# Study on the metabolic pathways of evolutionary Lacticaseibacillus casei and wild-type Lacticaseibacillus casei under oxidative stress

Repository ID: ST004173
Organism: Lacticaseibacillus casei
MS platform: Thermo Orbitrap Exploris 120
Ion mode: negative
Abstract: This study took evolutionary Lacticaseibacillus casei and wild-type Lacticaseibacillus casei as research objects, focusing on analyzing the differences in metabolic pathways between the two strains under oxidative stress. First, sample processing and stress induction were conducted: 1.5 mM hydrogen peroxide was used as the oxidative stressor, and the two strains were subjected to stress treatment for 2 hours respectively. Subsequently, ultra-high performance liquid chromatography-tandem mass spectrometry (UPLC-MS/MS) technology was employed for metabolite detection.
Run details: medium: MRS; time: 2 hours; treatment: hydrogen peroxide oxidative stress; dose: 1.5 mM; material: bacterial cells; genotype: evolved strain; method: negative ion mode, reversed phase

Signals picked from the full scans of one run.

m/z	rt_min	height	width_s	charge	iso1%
101.024	4.61	1.1e6	3	-	-
229.145	4.62	8.2e5	2	1	17
117.019	4.63	9.1e5	3	1	7
113.024	4.64	7.4e5	5	-	-
115.921	4.64	7.1e5	11	-	-
246.981	4.65	3.1e6	4	1	6
96.970	4.65	6.5e5	2	-	-
75.009	4.66	3.1e6	5	-	-
101.024	4.67	1.1e6	3	-	-
375.184	4.67	5.2e5	4	1	20
303.007	4.67	9.8e5	2	1	15
87.009	4.68	3.1e6	6	-	-
257.151	4.68	9.7e5	3	1	16
134.895	4.69	3.4e6	7	-	-
957.507	4.69	1.8e6	2	1	56
911.502	4.69	1.7e6	2	1	51
947.478	4.69	5.5e5	2	1	52
115.921	4.70	7.9e5	3	-	-
228.124	4.70	1.4e6	3	1	14
795.454	4.71	1.3e6	2	1	53
262.145	4.71	7.3e5	2	1	19
262.109	4.72	7.8e5	3	1	19
119.035	4.72	5.7e5	7	-	-
113.024	4.73	7.1e5	6	-	-
96.970	4.73	6.8e5	9	-	-
291.135	4.73	5.0e5	2	1	15
296.093	4.73	4.6e5	2	1	23
118.927	4.74	1.2e6	9	-	-
75.009	4.75	3.0e6	8	-	-
578.137	4.75	4.9e5	2	1	39
129.056	4.75	8.4e5	1	-	-
114.934	4.76	1.9e6	13	-	-
91.004	4.76	1.5e6	26	-	-
498.290	4.76	4.5e5	4	1	37
117.019	4.76	9.2e5	7	1	7
765.444	4.77	5.4e5	2	1	43
369.013	4.77	4.6e5	3	1	21
394.942	4.77	1.8e6	2	1	17
340.203	4.77	1.8e6	46	-	-
321.007	4.77	6.7e5	2	1	17
289.070	4.77	5.1e5	2	-	-
115.921	4.78	9.4e5	5	-	-
259.192	4.79	6.0e5	2	1	15
119.035	4.79	5.5e5	69	-	-
275.041	4.80	1.5e6	2	1	16
87.009	4.80	2.9e6	3	-	-
192.929	4.80	1.1e6	93	-	-
129.056	4.80	9.2e5	4	-	-
187.134	4.80	4.8e5	2	-	-
118.927	4.81	1.3e6	3	-	-
311.223	4.82	2.7e6	5	-	-
101.934	4.82	2.7e6	15	-	-
101.024	4.82	1.0e6	2	-	-
115.921	4.82	9.9e5	2	-	-
116.035	4.82	4.5e5	79	-	-
128.035	4.82	1.0e6	164	-	-
243.160	4.83	3.0e6	2	1	14
118.933	4.83	4.6e5	16	-	-
312.226	4.83	6.2e5	5	1	13
383.303	4.84	6.3e5	2	1	25
101.024	4.84	9.8e5	1	-	-
113.024	4.85	6.8e5	3	-	-
87.009	4.85	2.8e6	3	-	-
193.087	4.85	1.8e6	2	1	11
117.019	4.86	9.1e5	28	-	-
101.024	4.87	1.0e6	2	1	7
96.970	4.87	6.5e5	4	-	-
115.921	4.89	1.1e6	4	-	-
237.113	4.89	9.6e5	3	1	16
102.934	4.89	6.2e5	69	-	-
148.919	4.90	5.3e5	67	-	-
87.009	4.91	2.6e6	1	-	-
453.286	4.91	1.3e6	2	1	25
407.280	4.91	8.0e5	2	1	25
311.169	4.91	3.6e6	21	-	-
75.009	4.91	2.6e6	2	-	-
485.283	4.91	1.3e6	42	-	-
242.140	4.91	1.1e6	3	1	13
276.124	4.91	5.6e5	3	1	22
87.009	4.93	2.7e6	11	-	-
118.927	4.93	1.4e6	7	-	-
75.009	4.94	2.6e6	2	-	-
118.927	4.94	1.4e6	2	-	-
118.933	4.94	5.0e5	4	-	-
309.174	4.94	1.1e6	9	-	-
312.172	4.94	6.9e5	19	1	13
177.092	4.95	1.3e6	2	1	16
114.934	4.96	2.6e6	14	-	-
486.286	4.96	4.9e5	27	-	-
437.291	4.96	1.6e6	2	1	30
309.207	4.97	9.3e5	9	1	22
75.009	4.97	2.8e6	2	-	-
118.927	4.97	1.6e6	1	-	-
129.056	4.97	8.4e5	4	-	-
101.934	4.98	3.1e6	10	-	-
98.939	4.98	1.5e6	23	-	-
101.024	4.98	1.0e6	9	-	-
413.164	4.98	8.2e5	4	-	-
381.226	4.98	7.2e5	4	1	26
349.215	4.98	1.3e6	4	1	21
